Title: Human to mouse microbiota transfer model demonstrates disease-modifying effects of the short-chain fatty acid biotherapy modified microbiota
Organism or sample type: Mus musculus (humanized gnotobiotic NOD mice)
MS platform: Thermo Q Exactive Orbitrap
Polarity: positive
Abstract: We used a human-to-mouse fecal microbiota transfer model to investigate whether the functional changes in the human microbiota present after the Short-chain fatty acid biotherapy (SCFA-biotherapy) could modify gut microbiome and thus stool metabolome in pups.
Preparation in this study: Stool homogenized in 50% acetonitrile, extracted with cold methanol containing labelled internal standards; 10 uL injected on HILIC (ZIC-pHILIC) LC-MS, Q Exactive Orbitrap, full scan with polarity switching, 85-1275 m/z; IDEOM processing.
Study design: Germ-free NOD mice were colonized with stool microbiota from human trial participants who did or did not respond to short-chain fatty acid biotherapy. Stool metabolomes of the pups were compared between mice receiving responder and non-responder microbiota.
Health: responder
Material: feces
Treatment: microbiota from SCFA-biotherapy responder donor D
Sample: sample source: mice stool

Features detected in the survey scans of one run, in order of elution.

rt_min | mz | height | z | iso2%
6.58 | 370.1494 | 4.2e6 | 1 | -
6.58 | 169.0975 | 3.1e6 | - | -
6.58 | 174.0765 | 3.0e6 | - | -
6.58 | 334.0895 | 2.7e6 | - | -
6.58 | 220.1183 | 2.3e6 | - | -
6.58 | 168.1234 | 1.3e6 | - | -
6.58 | 110.0602 | 1.3e6 | - | -
6.59 | 309.0375 | 2.9e6 | - | -
6.59 | 248.1141 | 1.8e6 | - | -
6.59 | 96.0444 | 1.4e6 | - | -
6.61 | 151.0967 | 3.0e6 | - | -
6.61 | 122.0577 | 1.2e6 | - | -
6.64 | 235.0604 | 1.8e6 | - | -
6.65 | 100.0645 | 3.4e6 | - | -
6.65 | 100.0876 | 2.0e6 | - | -
6.65 | 100.0491 | 1.1e6 | - | -
6.67 | 200.1481 | 4.3e6 | - | -
6.67 | 100.0825 | 3.0e6 | - | -
6.70 | 130.1593 | 1.2e6 | - | -
6.73 | 100.0818 | 2.6e6 | - | -
6.78 | 100.0695 | 2.7e6 | - | -
6.78 | 101.0729 | 1.5e6 | - | -
6.81 | 155.0818 | 5.2e6 | - | -
6.81 | 161.1005 | 3.5e6 | - | -
6.81 | 100.0885 | 2.5e6 | - | -
6.81 | 188.0922 | 2.2e6 | - | -
6.84 | 128.9538 | 1.2e6 | - | -
6.96 | 295.0802 | 1.5e6 | - | -
7.00 | 100.0633 | 1.6e6 | - | -
7.10 | 124.0395 | 2.0e6 | - | -
7.11 | 124.0588 | 4.0e6 | - | -
7.11 | 276.1960 | 1.6e6 | - | -
7.11 | 235.1193 | 1.2e6 | - | -
7.11 | 100.0829 | 1.2e6 | - | -
7.14 | 586.3415 | 2.5e6 | - | -
7.16 | 100.0881 | 2.1e6 | - | -
7.26 | 100.0696 | 1.4e6 | - | -
7.28 | 452.3220 | 1.7e6 | - | -
7.37 | 144.9825 | 2.5e6 | - | -
7.37 | 146.9806 | 1.2e6 | - | -
